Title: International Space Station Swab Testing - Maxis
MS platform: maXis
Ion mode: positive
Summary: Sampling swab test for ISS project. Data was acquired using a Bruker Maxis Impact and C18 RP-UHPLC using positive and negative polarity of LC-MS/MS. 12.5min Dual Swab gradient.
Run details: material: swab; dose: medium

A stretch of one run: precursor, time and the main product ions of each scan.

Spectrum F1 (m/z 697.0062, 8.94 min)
masses = [81.032,115.077,117.091,157.103,175.134,186.124,215.145,233.176,313.205,331.211,337.107,371.248,387.239,389.257,447.299,448.300,505.341,506.342,563.381,621.418,622.431,679.472,680.474,695.446,695.474];
heights = [27,30,62,26,58,44,28,46,30,48,34,33,21,100,82,29,75,28,58,30,36,41,27,39,41];

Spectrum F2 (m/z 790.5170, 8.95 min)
masses = [89.062,121.107,133.088,144.080,147.079,166.091,177.115,184.076,188.104,191.105,210.117,265.165,291.234,311.203,337.109,445.234,523.308,533.347,655.427,708.488,708.973,786.504,787.552,788.042,788.553,790.514];
heights = [2,1,4,1,1,1,1,2,1,1,1,1,1,1,2,1,1,1,1,1,1,1,2,1,2,100];

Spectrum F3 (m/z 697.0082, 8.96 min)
masses = [99.082,115.077,117.092,157.121,175.135,186.125,211.098,233.178,255.159,313.200,331.215,337.106,371.245,389.254,390.266,447.298,448.292,505.339,506.344,563.387,621.426,622.434,679.468,693.466,694.470,695.469];
heights = [18,35,94,17,46,33,17,29,17,21,35,43,21,58,17,74,19,71,33,45,39,17,41,100,98,66];

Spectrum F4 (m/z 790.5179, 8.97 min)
masses = [85.103,89.062,102.069,117.092,121.067,133.088,144.080,147.081,149.098,165.088,177.112,184.076,188.103,247.211,291.235,297.282,337.105,365.143,366.144,437.245,463.268,621.410,683.416,787.555,788.048,788.539,790.515];
heights = [1,2,1,1,1,3,1,1,1,1,2,2,1,1,1,1,2,1,1,1,1,1,1,2,1,2,100];

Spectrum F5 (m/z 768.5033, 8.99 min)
masses = [89.061,109.104,121.062,124.080,133.088,144.077,165.093,177.112,209.121,291.104,291.234,337.107,365.134,417.381,621.404,633.152,699.472,699.985,702.471,724.472,724.982,744.858,765.490,765.541,766.023,766.517,766.567,768.502];
heights = [2,1,1,1,2,1,1,1,1,1,1,2,1,1,1,1,1,1,1,1,1,1,1,1,1,1,1,100];

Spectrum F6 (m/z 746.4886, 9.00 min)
masses = [87.046,121.068,133.087,144.079,154.088,155.070,157.123,166.094,177.112,337.106,375.209,380.248,409.269,447.290,554.377,563.387,566.480,568.498,569.505,586.511,698.475,698.968,743.478,743.512,743.984,744.523,744.854,746.490];
heights = [1,1,2,1,3,1,1,1,1,1,1,1,1,1,1,1,1,3,1,1,3,1,1,1,1,1,26,100];

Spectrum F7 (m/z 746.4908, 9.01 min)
masses = [89.061,108.087,115.077,117.092,133.085,142.089,144.079,147.079,149.099,154.087,166.093,177.116,337.109,389.257,467.321,496.327,566.485,568.502,586.508,698.477,698.975,737.523,743.523,744.006,744.530,744.853,744.983,746.489];
heights = [2,1,1,2,2,1,1,1,1,1,1,1,2,1,1,1,1,4,1,1,1,1,1,2,1,26,1,100];

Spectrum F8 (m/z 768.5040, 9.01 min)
masses = [71.087,121.065,133.088,147.083,166.094,177.113,210.119,259.185,291.234,337.112,621.396,681.467,686.483,699.485,765.536,765.869,766.020,766.521,768.504];
heights = [1,1,3,1,1,2,1,1,1,2,1,1,1,1,2,1,1,1,100];

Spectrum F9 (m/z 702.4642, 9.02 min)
masses = [365.139,698.484,698.979,699.485,699.988,700.490,702.462];
heights = [3,2,36,100,73,32,42];

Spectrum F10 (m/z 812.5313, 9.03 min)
masses = [85.104,87.045,89.061,121.065,133.088,144.076,177.114,188.105,209.120,210.112,211.104,337.111,338.111,365.137,366.149,449.331,489.327,621.401,724.489,724.982,725.488,729.012,746.477,809.522,809.590,810.063,810.553,812.530];
heights = [1,1,1,1,2,1,2,1,1,1,1,1,1,1,1,1,1,2,2,2,1,1,1,1,1,1,1,100];

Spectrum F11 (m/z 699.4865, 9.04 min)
masses = [115.077,117.091,144.079,166.093,175.135,177.113,227.130,291.229,337.110,338.112,445.285,447.301,461.342,505.340,509.398,621.424,677.446,684.466,696.478,697.474,697.974,699.487];
heights = [1,1,1,1,1,1,1,1,2,1,1,1,1,1,1,1,1,1,1,2,2,100];

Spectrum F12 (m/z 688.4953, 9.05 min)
masses = [81.034,115.077,117.092,156.097,157.123,175.134,185.119,233.176,255.160,311.187,329.198,331.207,387.238,389.253,390.263,445.284,447.298,503.322,505.342,563.382,619.417,621.419,677.453,679.468,684.963,685.467,685.971,686.454];
heights = [13,67,20,12,15,25,11,16,13,18,11,12,33,17,12,21,25,20,21,18,13,18,11,15,100,82,25,22];

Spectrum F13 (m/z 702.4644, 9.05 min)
masses = [337.108,365.140,698.472,698.981,699.485,699.988,700.488,702.464];
heights = [3,8,2,39,100,68,31,98];

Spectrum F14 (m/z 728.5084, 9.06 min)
masses = [81.033,87.045,108.087,115.077,117.093,157.104,157.124,166.130,175.135,186.127,233.178,389.258,447.305,505.342,506.346,563.383,599.436,621.432,679.478,702.458,702.966,724.479,724.979,725.480,725.982,726.487,726.986,728.508];
heights = [1,1,2,1,2,1,1,1,2,1,1,1,1,1,1,1,1,1,1,1,1,1,23,15,6,2,1,100];

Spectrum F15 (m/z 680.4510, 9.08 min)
masses = [87.046,115.077,133.088,337.109,338.115,339.116,365.141,366.144,367.144,621.433,661.464,661.960,677.465,677.956,678.459,680.450];
heights = [2,2,2,30,6,2,61,15,2,2,6,3,4,4,3,100];

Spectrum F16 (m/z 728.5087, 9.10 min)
masses = [108.089,115.078,117.092,175.135,186.125,331.212,389.258,447.298,505.342,563.388,621.429,679.474,724.475,724.979,725.482,725.985,726.482,728.508];
heights = [1,1,1,1,1,1,1,1,1,1,1,1,1,9,6,3,1,100];

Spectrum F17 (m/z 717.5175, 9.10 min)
masses = [99.081,115.076,117.092,157.105,157.122,175.135,186.126,233.177,255.160,313.201,331.213,371.246,389.256,390.260,429.289,447.299,448.303,505.341,506.347,554.488,561.370,563.383,564.388,599.438,621.428,622.431,679.471,680.470];
heights = [13,17,100,29,26,70,26,49,14,34,37,21,86,21,14,91,26,83,15,18,18,67,14,30,55,17,47,20];

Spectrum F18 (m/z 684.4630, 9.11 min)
masses = [87.045,115.075,133.086,157.126,175.135,241.147,271.152,337.111,365.139,366.142,367.143,387.243,447.296,505.337,563.380,632.937,658.442,661.457,661.961,662.463,662.980,679.475,680.455,680.953,681.453,681.956,682.454,684.464];
heights = [1,2,1,1,1,1,1,1,1,1,2,1,1,1,1,1,1,7,4,2,1,1,2,28,23,7,3,100];

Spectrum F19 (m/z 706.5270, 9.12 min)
masses = [87.045,97.066,99.082,101.097,108.087,115.077,117.092,118.094,137.108,157.124,159.139,166.131,175.135,176.136,233.177,309.230,337.111,365.141,366.145,367.273,651.342,680.462,702.966,703.468,703.542,703.971,704.472,704.539];
heights = [26,8,19,7,40,30,66,6,14,25,6,11,45,6,23,6,5,66,8,6,7,8,100,78,19,28,12,9];

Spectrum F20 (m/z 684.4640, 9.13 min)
masses = [87.044,115.078,223.024,241.143,249.007,295.011,313.026,337.110,338.115,339.111,365.142,366.143,367.147,417.245,632.438,658.445,661.459,661.966,662.469,679.474,680.451,680.952,681.452,681.535,681.958,682.453,682.958,684.463];
heights = [1,1,1,1,1,2,1,1,2,1,1,2,2,1,1,1,7,3,2,1,2,37,27,1,9,2,1,100];

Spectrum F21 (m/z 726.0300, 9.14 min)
masses = [81.033,87.047,97.066,99.082,115.078,117.093,157.104,157.124,175.136,186.128,215.148,233.177,313.202,331.213,389.257,445.288,447.300,448.299,505.343,506.345,563.385,564.387,621.427,622.427,679.472,680.468,723.401,724.477];
heights = [3,3,3,5,6,20,5,5,11,5,5,6,4,3,14,3,11,5,11,3,7,3,8,3,8,3,5,100];

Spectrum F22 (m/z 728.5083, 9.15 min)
masses = [117.092,175.135,233.178,389.255,447.302,505.345,563.383,621.426,724.977,725.479,725.981,728.508];
heights = [1,1,1,1,1,1,1,1,2,2,1,100];

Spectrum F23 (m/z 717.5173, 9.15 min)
masses = [99.082,115.077,117.093,157.105,157.122,175.135,186.125,233.178,313.203,331.214,371.245,387.241,389.256,390.259,445.284,447.298,448.303,503.322,505.341,506.342,561.366,563.385,564.390,619.409,621.428,622.434,679.470,680.473];
heights = [20,34,100,40,29,76,35,38,27,34,21,18,95,22,21,91,30,17,67,29,18,65,20,15,54,16,58,19];

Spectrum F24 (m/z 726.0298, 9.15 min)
masses = [81.033,87.047,99.082,115.077,117.092,157.104,157.125,175.134,186.124,233.178,255.157,291.220,313.204,331.212,337.108,371.242,389.256,447.298,448.305,505.343,506.349,563.388,621.430,667.341,679.470,680.483,723.403,724.477];
heights = [7,4,5,9,25,8,5,21,9,11,5,4,5,6,4,5,13,18,4,14,5,15,11,4,9,4,14,100];

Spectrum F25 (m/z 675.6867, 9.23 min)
masses = [83.086,97.104,109.102,111.081,111.118,114.093,121.103,123.117,128.108,142.124,149.135,156.140,163.151,167.143,177.165,184.172,212.204,303.307,304.311,321.319,322.326,337.108,338.111,338.346,339.349,340.355,365.141,366.146];
heights = [4,6,4,4,5,4,5,5,4,5,6,4,4,4,4,4,5,15,5,34,6,33,6,100,23,4,61,4];

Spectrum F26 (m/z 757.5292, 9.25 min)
masses = [117.091,175.135,233.177,389.255,447.292,505.338,563.380,621.431,679.467,753.997,754.518,755.521,757.529];
heights = [1,1,1,1,1,1,1,1,1,2,3,1,100];

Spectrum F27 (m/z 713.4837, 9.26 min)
masses = [87.046,115.077,117.092,173.119,185.118,262.258,280.269,311.188,337.110,387.239,389.259,445.282,447.295,503.332,505.345,561.371,563.382,619.414,621.425,679.472,690.482,690.982,691.484,709.976,710.426,710.976,711.429,713.483];
heights = [1,3,2,1,1,1,1,1,1,1,2,1,2,1,1,1,2,1,1,2,5,4,2,2,6,1,1,100];

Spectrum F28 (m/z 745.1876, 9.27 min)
masses = [81.033,99.082,115.077,117.092,157.105,157.122,175.135,186.125,233.178,313.203,331.214,389.256,390.258,447.299,448.306,487.333,505.339,561.368,563.382,564.389,584.498,621.428,622.431,679.469,680.473,735.495,737.507,745.188];
heights = [5,8,7,28,18,10,32,10,12,10,14,19,9,32,9,5,28,5,23,8,9,20,9,17,5,5,10,100];

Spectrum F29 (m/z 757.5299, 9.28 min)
masses = [117.093,233.179,389.257,447.297,505.340,563.385,679.470,737.515,754.508,757.530];
heights = [1,1,1,1,1,1,1,1,1,100];

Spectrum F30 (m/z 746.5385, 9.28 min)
masses = [99.082,115.077,117.092,157.105,157.123,175.135,186.127,233.176,313.204,331.213,371.243,389.256,390.261,447.297,448.301,503.324,505.340,506.347,563.385,564.388,584.496,585.500,621.426,622.431,679.469,737.512,738.513,744.856];
heights = [12,17,57,17,17,41,23,27,16,23,11,64,12,62,18,11,53,13,42,15,19,11,33,11,37,32,13,100];

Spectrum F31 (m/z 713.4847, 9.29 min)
masses = [115.078,117.090,184.892,233.179,262.254,337.108,365.140,387.239,389.246,417.250,445.291,447.298,505.345,563.383,621.431,661.453,679.465,690.483,690.987,691.481,694.636,709.970,710.423,710.473,711.428,711.468,711.543,713.483];
heights = [1,1,1,1,1,1,1,1,1,1,1,1,1,1,1,1,1,5,3,1,1,2,1,2,1,1,1,100];

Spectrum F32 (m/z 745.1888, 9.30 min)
masses = [99.082,115.076,117.092,157.105,157.122,175.135,186.125,233.177,313.203,331.213,371.247,389.256,390.258,447.299,448.301,503.326,505.341,506.346,563.385,564.386,584.497,621.425,622.431,679.470,680.474,737.513,738.512,745.187];
heights = [12,13,53,17,15,37,15,25,17,15,11,42,11,49,14,10,42,9,41,13,11,36,12,31,12,26,10,100];

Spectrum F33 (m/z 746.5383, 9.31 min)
masses = [99.082,115.076,117.092,157.105,157.123,175.134,186.126,233.177,313.203,331.213,371.245,387.241,389.256,390.262,445.283,447.299,448.301,503.328,505.342,563.383,621.427,622.432,677.456,679.470,680.470,737.514,738.519,744.852];
heights = [19,16,72,20,18,56,24,31,28,26,15,12,77,13,15,75,16,14,69,50,53,18,13,39,15,36,14,100];

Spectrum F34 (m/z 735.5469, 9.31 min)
masses = [87.045,99.082,101.098,108.087,115.077,117.092,137.108,157.124,166.129,175.135,233.177,291.222,380.251,409.273,409.773,425.318,438.293,438.794,447.300,467.313,467.820,496.334,496.838,525.362,554.377,570.508,731.990,732.487];
heights = [43,32,12,69,58,100,31,58,16,94,51,10,10,11,14,10,23,12,15,26,12,14,11,10,18,11,12,11];

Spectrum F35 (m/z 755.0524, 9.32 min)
masses = [99.082,115.076,117.093,157.105,175.134,186.126,233.177,313.200,331.211,371.245,389.254,390.259,447.299,448.303,505.341,506.343,561.369,563.388,564.388,619.413,621.425,622.432,679.473,680.475,737.511,738.517,753.496];
heights = [26,20,93,41,68,68,30,29,32,17,83,23,100,35,72,16,19,58,24,17,66,21,56,21,41,22,48];

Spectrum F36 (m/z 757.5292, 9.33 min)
masses = [117.092,175.135,389.255,447.298,505.342,563.383,621.426,757.529];
heights = [1,1,1,1,1,1,1,100];

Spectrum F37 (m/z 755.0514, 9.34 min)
masses = [99.081,115.076,117.092,157.105,175.135,186.126,233.178,313.201,331.215,371.242,389.254,390.264,429.286,445.281,447.298,448.302,503.325,505.344,506.345,563.387,621.428,622.428,679.469,680.477,737.511,738.516,753.494];
heights = [22,29,59,35,62,55,31,15,38,18,79,17,19,16,100,33,17,53,21,69,57,20,56,26,49,28,25];

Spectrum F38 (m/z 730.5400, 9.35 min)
masses = [87.046,99.082,108.088,115.076,117.092,137.108,138.093,156.105,157.124,166.130,174.115,175.135,233.177,291.223,337.105,389.257,447.298,505.340,550.489,551.494,563.387,568.502,569.507,570.503,727.503,727.994,728.502,729.008];
heights = [12,13,21,20,32,15,13,13,18,9,6,28,15,5,6,9,10,8,14,6,7,100,34,8,13,11,25,21];

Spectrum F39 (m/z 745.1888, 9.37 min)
masses = [99.081,115.076,117.092,157.105,157.123,175.134,186.124,233.176,313.202,331.211,371.244,387.239,389.256,445.284,447.298,448.301,503.324,505.340,561.368,563.384,621.426,679.469,680.471,737.513,742.504,743.005,743.506,745.187];
heights = [13,29,42,14,13,23,14,18,12,14,10,14,40,15,44,13,14,40,9,31,29,23,10,16,30,33,15,100];

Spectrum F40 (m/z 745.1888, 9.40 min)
masses = [99.081,115.077,117.092,157.104,157.123,175.134,186.125,233.176,255.161,313.200,331.212,387.240,389.254,445.286,447.300,503.322,505.339,506.343,561.368,563.384,621.426,679.469,719.506,737.511,742.505,743.006,743.509,745.187];
heights = [5,16,22,9,8,15,7,9,5,8,8,14,16,11,23,10,17,6,6,16,16,12,5,9,100,98,46,86];

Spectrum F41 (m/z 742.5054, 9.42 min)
masses = [115.077,117.091,157.105,157.125,175.137,186.124,233.176,313.203,387.239,389.256,438.294,445.283,447.295,448.300,503.319,505.341,561.366,563.384,619.410,621.423,677.461,679.468,680.467,719.502,720.001,720.511,737.514,742.505];
heights = [5,4,2,2,2,1,2,1,2,2,2,2,5,2,2,4,2,3,1,3,1,3,1,3,4,2,3,100];

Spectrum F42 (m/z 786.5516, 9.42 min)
masses = [117.092,157.123,175.134,186.125,260.241,337.109,389.259,447.298,505.340,563.386,588.540,621.424,679.474,757.535,758.014,783.610,786.550];
heights = [2,1,1,1,1,1,1,1,1,1,1,1,1,1,1,1,100];

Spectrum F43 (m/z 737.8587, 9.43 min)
masses = [87.045,108.086,115.077,117.092,157.123,175.134,186.125,233.177,313.201,371.243,389.256,409.273,409.774,438.294,438.797,447.297,467.311,467.815,468.316,496.334,505.337,525.357,554.378,563.382,583.409,719.505,735.499,735.997];
heights = [41,28,33,80,26,83,27,42,30,25,39,55,32,62,39,44,65,25,24,64,28,58,60,34,39,48,100,74];

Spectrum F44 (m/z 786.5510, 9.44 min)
masses = [117.092,175.135,389.255,447.299,505.341,563.382,621.426,679.473,786.550];
heights = [1,1,1,1,1,1,1,1,100];

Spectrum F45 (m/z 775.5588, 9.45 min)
masses = [99.081,115.076,117.092,157.105,157.123,175.134,186.125,233.177,313.203,331.212,371.241,389.256,390.258,429.292,445.288,447.299,448.302,505.341,506.339,561.366,563.385,564.385,621.430,622.431,679.467,680.467,737.515,738.515];
heights = [16,26,100,35,33,71,34,41,20,31,22,81,23,15,13,92,19,67,20,23,67,15,74,19,61,21,44,19];

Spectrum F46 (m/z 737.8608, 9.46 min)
masses = [87.044,115.076,117.092,175.134,186.125,313.208,337.107,351.231,371.243,380.254,389.255,409.269,409.772,438.294,438.798,447.295,467.314,467.817,496.332,496.842,525.354,525.862,554.381,583.396,621.430,719.504,735.497,735.996];
heights = [40,38,83,66,28,39,33,43,31,72,68,100,41,71,50,50,76,34,72,41,57,28,30,29,30,54,79,31];

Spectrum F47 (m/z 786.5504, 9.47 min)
masses = [117.093,175.134,389.257,447.300,563.384,621.428,679.474,786.551];
heights = [1,1,1,1,1,1,1,100];

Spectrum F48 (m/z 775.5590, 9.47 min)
masses = [99.081,115.077,117.092,157.104,157.123,175.135,186.126,233.177,313.201,331.214,371.244,389.255,390.258,445.280,447.299,448.301,503.325,505.340,506.347,563.384,564.388,619.409,621.427,622.431,679.467,680.473,737.514,738.514];
heights = [23,26,100,36,27,74,33,42,33,37,16,96,16,15,96,28,18,84,21,75,22,13,58,21,60,23,50,20];

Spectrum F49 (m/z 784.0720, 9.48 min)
masses = [99.081,115.075,117.092,157.105,157.123,175.135,186.126,215.146,233.177,244.167,313.198,331.212,371.245,389.256,447.299,448.300,503.331,505.341,506.343,561.373,563.385,564.390,621.428,622.427,679.467,680.472,737.512,738.511];
heights = [19,20,76,49,33,65,59,27,34,20,27,40,22,95,100,25,19,69,20,20,93,20,83,33,77,19,62,29];

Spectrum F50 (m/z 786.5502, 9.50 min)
masses = [117.092,389.255,447.297,505.340,563.385,621.426,737.512,786.550];
heights = [1,1,1,1,1,1,1,100];

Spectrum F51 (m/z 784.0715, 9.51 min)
masses = [81.033,99.081,115.077,117.092,157.104,157.124,175.134,186.126,215.146,233.177,313.201,331.211,389.256,447.297,448.304,503.329,505.340,506.344,561.370,563.383,564.383,619.415,621.427,622.432,679.469,680.471,737.511,738.514];
heights = [21,27,21,79,38,30,60,55,29,48,30,30,85,94,31,17,88,30,20,100,36,18,75,26,67,17,57,26];
